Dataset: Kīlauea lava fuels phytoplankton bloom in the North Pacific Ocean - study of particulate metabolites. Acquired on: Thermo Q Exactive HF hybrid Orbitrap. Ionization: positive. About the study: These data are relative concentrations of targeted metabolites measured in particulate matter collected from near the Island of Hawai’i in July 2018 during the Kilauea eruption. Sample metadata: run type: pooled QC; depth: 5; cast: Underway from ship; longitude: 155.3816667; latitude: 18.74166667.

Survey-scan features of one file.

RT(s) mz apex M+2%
127 253.1911 3.8e4 -
128 317.0911 3.4e4 -
128 172.9954 3.7e4 -
128 191.9780 4.1e4 -
129 263.1425 4.6e4 -
129 279.1374 3.5e4 -
129 185.1171 3.4e4 -
129 99.0141 7.9e4 -
129 133.9747 7.8e4 -
129 261.1268 5.8e4 -
129 204.0882 3.8e4 -
130 245.1861 4.2e4 -
130 157.0859 6.3e4 -
131 358.2073 7.5e4 -
131 185.1158 3.7e4 -
131 141.9834 8.3e4 -
132 111.5220 4.3e4 -
132 227.1754 3.3e5 -
132 213.2832 4.3e4 -
132 214.9003 4.1e4 -
133 99.0141 7.5e4 -
133 157.0859 6.5e4 -
133 284.1492 7.2e4 -
133 124.0439 6.8e4 -
133 154.9669 4.0e4 -
133 113.0171 4.5e4 -
133 158.1176 4.1e4 -
134 99.0141 7.9e4 -
134 265.1547 5.8e4 -
134 214.1153 5.2e4 -
135 302.2074 5.1e4 -
135 111.5220 4.7e4 -
135 222.5985 4.0e4 -
136 172.9962 3.9e4 -
136 176.9524 3.4e4 -
137 111.5216 4.1e4 -
138 174.1125 7.8e4 -
138 156.1019 6.7e4 -
138 128.1071 6.2e4 -
139 219.1704 3.4e4 -
139 147.0990 1.9e5 -
139 214.1148 5.0e4 -
140 157.0860 6.6e4 -
140 245.1860 3.3e5 -
140 141.9834 9.7e4 -
141 132.0037 1.1e5 -
141 121.0950 1.1e5 -
141 111.5221 6.0e4 -
141 169.0088 3.4e4 -
141 147.6417 1.0e5 -
141 148.5719 9.2e4 -
141 200.9911 5.5e4 -
141 171.1015 5.4e4 -
141 184.9610 4.3e4 -
141 158.0029 8.0e5 -
141 97.5148 8.7e4 -
141 163.1168 3.8e4 -
141 185.1170 3.7e4 -
141 236.9386 3.6e4 -
142 134.0934 3.7e5 -
142 146.0918 1.4e5 -
142 159.9649 7.0e4 -
142 132.0778 5.3e4 -
142 119.0716 4.4e4 -
142 352.1867 4.0e4 -
142 207.9854 3.9e4 -
142 245.9155 3.5e4 -
142 94.0736 3.3e4 -
142 164.1262 8.9e5 -
142 216.0962 1.6e5 -
142 121.0952 1.6e5 -
142 118.0733 1.1e5 -
142 378.2150 9.8e4 -
142 99.0141 9.0e4 -
142 222.5967 8.8e4 -
142 181.1273 7.4e4 -
142 117.0670 5.9e4 -
142 98.0140 5.4e4 -
142 214.0637 5.0e4 -
142 160.9870 3.6e4 -
142 119.0702 3.4e4 -
142 102.0135 1.6e5 -
142 133.0856 8.1e4 -
142 200.9913 5.9e4 -
142 119.0796 4.4e4 -
143 146.0934 2.7e5 -
143 223.0635 4.2e4 -
143 163.1198 3.6e4 -
143 245.0956 4.2e4 -
143 117.9548 3.9e4 -
143 230.0847 3.4e4 -
143 130.0081 5.1e5 -
143 142.1228 5.1e4 -
143 172.9960 4.7e4 -
143 138.0550 3.8e4 -
144 197.0970 6.6e4 -
144 148.5722 5.6e4 -
144 213.2832 4.6e4 -
144 160.1333 7.8e4 -
144 151.0915 7.1e4 -
144 214.9004 4.4e4 -
144 185.1168 3.7e4 -
145 141.9835 8.3e4 -
145 118.0352 6.5e4 -
145 111.5218 4.0e4 -
146 157.0859 5.8e4 -
146 295.1653 7.6e4 -
148 99.0141 9.3e4 -
148 265.1548 1.4e5 -
148 190.0724 2.3e5 -
148 172.9962 4.1e4 -
149 111.5221 4.1e4 -
150 141.9834 6.6e4 -
150 99.0141 8.1e4 -
150 214.0627 4.4e4 -
150 157.0860 6.5e4 -
151 111.5220 4.5e4 -
151 141.9835 8.0e4 -
152 152.0567 1.4e5 -
152 99.0141 7.4e4 -
152 199.9966 3.9e4 -
153 172.9962 3.8e4 -
154 99.0141 7.1e4 -
154 111.5222 4.2e4 -
155 158.0029 8.0e5 -
155 245.1861 3.0e5 -
156 185.1170 3.7e4 -
156 172.9962 3.6e4 -
156 295.1653 9.7e4 -
158 145.0001 7.0e4 -
158 157.0859 6.0e4 -
158 222.5986 3.9e4 -
158 108.5179 3.4e4 -
159 206.0673 1.7e5 -
160 157.0858 6.1e4 -
160 118.0352 5.9e4 -
161 111.5221 3.5e4 -
161 141.9835 6.6e4 -
162 157.0859 6.2e4 -
164 116.0022 3.9e5 -
164 171.1016 5.0e4 -
164 105.0703 3.4e4 -
165 228.1051 6.2e4 -
165 316.0527 5.4e4 -
165 232.1197 7.0e4 -
165 99.0141 6.9e4 -
165 298.0421 4.6e4 -
165 228.0689 4.2e5 -
165 215.0895 2.6e5 -
165 160.0228 8.4e4 -
165 157.0859 6.1e4 -
166 151.0965 5.4e4 -
166 119.0858 4.5e4 -
166 152.0417 3.7e4 -
168 388.2542 7.2e5 -
168 371.2278 1.2e5 -
168 416.2856 5.8e4 -
168 393.2095 5.7e4 -
168 185.1171 3.4e4 -
169 99.0141 8.3e4 -
169 93.0704 3.6e4 -
169 214.1149 6.2e4 -
169 111.5222 3.7e4 -
170 200.9913 5.8e4 -
170 99.0141 7.4e4 -
170 213.2832 5.6e4 -
170 214.9004 5.4e4 -
170 295.1654 8.3e4 -
170 139.9822 8.2e4 -
171 119.0857 4.6e4 -
171 214.0638 6.5e4 -
171 172.9955 3.4e4 -
171 148.0185 4.2e5 -
171 291.1057 3.9e4 -
172 157.0860 5.7e4 -
173 111.5222 3.4e4 -
174 100.0333 4.6e4 -
174 151.9786 3.4e4 -
175 169.1224 9.8e4 -
175 402.2337 5.6e4 -
175 173.9593 3.4e4 -
175 329.1345 7.7e4 -
177 157.0858 5.5e4 -
177 345.1446 5.1e4 -
178 99.0141 7.4e4 -
179 163.1329 1.1e5 -
179 276.1345 3.6e4 -
179 273.9547 3.5e4 -
180 157.0860 6.3e4 -
180 185.1158 3.5e4 -
180 325.1760 2.1e5 -
180 255.9442 7.0e4 -
181 333.1559 4.9e4 -
182 263.9260 4.2e4 -
182 214.1153 4.9e4 -
183 111.5221 3.9e4 -
183 172.9963 3.9e4 -
184 157.0860 6.0e4 -
184 185.1168 3.3e4 -
184 151.0886 4.7e4 -
185 222.5982 3.9e4 -
185 150.0852 6.0e5 -
185 218.0726 1.0e5 -
185 197.0941 5.7e4 -
185 196.0907 5.9e5 -
185 99.5316 4.3e5 -
185 178.0800 5.0e4 -
186 215.0868 1.2e5 -
186 141.9833 5.7e4 -
186 273.1268 5.7e4 -
186 241.1485 4.1e4 -
186 149.0790 3.7e4 -
186 229.0723 5.7e4 -
186 184.5399 5.7e4 -
187 259.1476 4.8e5 -
187 159.0111 5.5e4 -
187 188.5634 1.2e5 -
187 99.0140 6.9e4 -
187 122.0195 3.8e5 -
187 176.5538 3.7e5 -
187 221.1567 1.0e5 -
187 255.0111 9.8e4 -
187 213.2831 6.5e4 -
187 274.1220 4.0e4 -
188 150.0142 4.0e5 -
188 165.0458 3.4e4 -
188 231.1162 5.9e5 -
189 222.0986 8.7e4 -
189 222.5964 4.8e4 -
190 217.0888 1.9e5 -
190 216.0959 1.8e5 -
190 157.0859 5.4e4 -
191 111.5222 4.2e4 -
191 157.0859 5.5e4 -
191 198.0010 3.6e4 -
192 176.0134 2.6e5 -
192 439.1016 4.8e4 -
192 118.1229 3.6e4 -
192 141.9834 5.3e4 -
192 119.0858 4.3e4 -
192 99.0141 7.5e4 -
194 171.1015 4.5e4 -
195 195.0877 6.8e4 -
195 214.0639 5.4e4 -
196 99.0141 7.8e4 -
196 393.1530 4.9e4 -
196 118.0352 3.8e4 -
198 334.1397 5.0e4 -
199 157.0859 6.1e4 -
200 109.0420 3.6e4 -
201 99.0140 7.2e4 -
203 119.0857 3.5e4 -
204 111.5220 4.0e4 -
206 185.1163 3.4e4 -
207 172.9960 3.7e4 -
207 119.0857 4.0e4 -
209 416.2281 4.5e4 -
209 99.0141 6.4e4 -
210 354.0332 8.2e4 -
210 214.1151 6.4e4 -
211 188.5634 2.0e5 -
211 111.5223 5.5e4 -
211 317.0910 4.3e4 -
211 339.0687 2.4e5 -
211 233.9667 6.2e4 -
211 119.0857 3.8e4 -
211 274.0896 3.7e4 -
211 315.0953 3.7e4 -
211 391.0305 3.5e4 -
212 111.0206 4.3e5 -
212 214.0640 5.6e4 -
212 329.0397 3.4e4 -
213 157.0859 5.3e4 -
213 111.5380 3.6e4 -
213 418.5526 4.7e4 -
214 340.0720 4.7e4 -
214 433.5310 3.6e4 -
214 172.9963 4.0e4 -
214 163.0390 9.1e4 -
214 167.5484 7.9e4 -
215 99.0141 7.5e4 -
216 157.0858 6.1e4 -
216 488.7282 3.9e4 -
216 222.5966 5.0e4 -
217 120.0238 8.3e5 -
217 111.0206 4.4e5 -
217 157.0859 6.8e4 -
217 196.5497 3.6e4 -
217 433.0295 1.3e5 -
217 243.0441 6.3e4 -
218 415.2537 7.6e4 -
218 111.5221 4.5e4 -
218 432.2805 6.5e5 4
219 460.3117 4.9e4 -
219 279.1703 3.9e4 -
220 172.9962 4.2e4 -
220 111.5221 4.0e4 -
221 99.0141 7.3e4 -
221 120.0238 7.7e5 -
222 111.0205 4.6e5 -
222 316.2231 3.6e4 -
222 206.0447 1.3e5 -
223 157.0857 4.9e4 -
224 446.2597 6.8e4 -
224 239.0889 1.1e5 -
225 217.1069 4.1e5 -
225 262.1648 8.3e4 -
225 120.0237 7.4e5 -
225 173.0808 1.1e5 -
225 234.1336 1.0e5 -
226 279.1703 1.3e5 -
227 157.0859 5.8e4 -
227 190.0582 3.6e4 -
228 120.0238 7.5e5 -
228 111.5219 3.9e4 -
229 460.2390 4.0e4 -
230 99.0141 6.9e4 -
230 111.0205 7.2e5 -
230 156.9906 2.8e5 -
230 111.5220 5.5e4 -
230 266.8840 5.2e4 -
230 214.1151 3.7e4 -
231 222.5989 4.1e4 -
231 157.0859 4.6e4 -
232 141.9834 6.7e4 -
232 321.1266 3.9e4 -
233 151.0915 8.4e4 -
233 329.1496 6.5e4 -
233 111.5221 4.5e4 -
233 171.1015 3.9e4 -
234 236.1128 9.7e4 -
234 183.0782 6.0e4 -
234 159.0652 5.4e4 -
234 454.2179 4.3e4 -
235 172.1332 1.8e5 -
235 157.0859 4.4e4 -
235 217.1910 5.0e4 -
235 94.5471 4.8e4 -
235 148.0726 3.8e4 -
236 170.1175 6.3e5 -
236 120.0238 6.3e5 -
236 188.1281 4.6e5 -
236 233.1860 2.4e5 -
236 142.1227 2.3e5 -
236 210.1101 1.0e5 -
236 124.1123 1.0e5 -
236 146.0600 4.5e4 -
237 216.0961 1.1e5 -
237 158.0029 8.2e5 -
237 214.0635 3.4e4 -
238 120.0238 6.5e5 -
238 227.1480 5.6e4 -
238 111.5379 3.9e4 -
239 222.5979 4.4e4 -
239 120.0238 6.1e5 -
239 162.0549 5.3e4 -
239 119.0855 3.4e4 -
240 111.5222 4.3e4 -
240 120.0238 6.2e5 -
240 111.5411 2.0e5 -
240 188.5634 1.5e5 -
241 111.5219 4.3e4 -
242 159.0062 4.0e4 -
242 172.9963 4.1e4 -
243 457.2406 8.2e4 -
243 111.5379 3.7e4 -
244 222.5964 4.5e4 -
244 111.5219 4.5e4 -
244 329.1496 6.6e4 -
244 333.1444 3.8e4 -
245 188.5634 1.3e5 -
245 111.0206 5.2e5 -
245 156.9906 1.9e5 -
245 111.9847 1.3e5 -
245 99.0140 4.5e4 -
246 216.0950 8.6e4 -
246 123.0457 4.2e4 -
246 437.2104 4.1e4 -
246 304.1656 3.7e4 -
248 157.0859 4.4e4 -
248 375.2132 3.4e4 -
248 476.3068 4.9e5 -
248 459.2801 5.2e4 -
248 111.5379 3.9e4 -
249 123.0455 4.2e4 -
250 279.1703 2.4e5 -
251 99.0141 5.4e4 -
252 123.0456 3.5e4 -
253 111.5221 5.0e4 -
253 320.7233 4.5e4 -
253 373.2447 3.6e4 -
253 171.1015 3.4e4 -
254 490.2859 5.4e4 -
254 188.5634 1.6e5 -
254 214.0636 3.4e4 -
255 349.2235 1.4e5 -
255 123.0456 4.2e4 -
255 111.5380 3.6e4 -
255 252.0802 2.4e5 -
255 405.1352 2.2e5 -
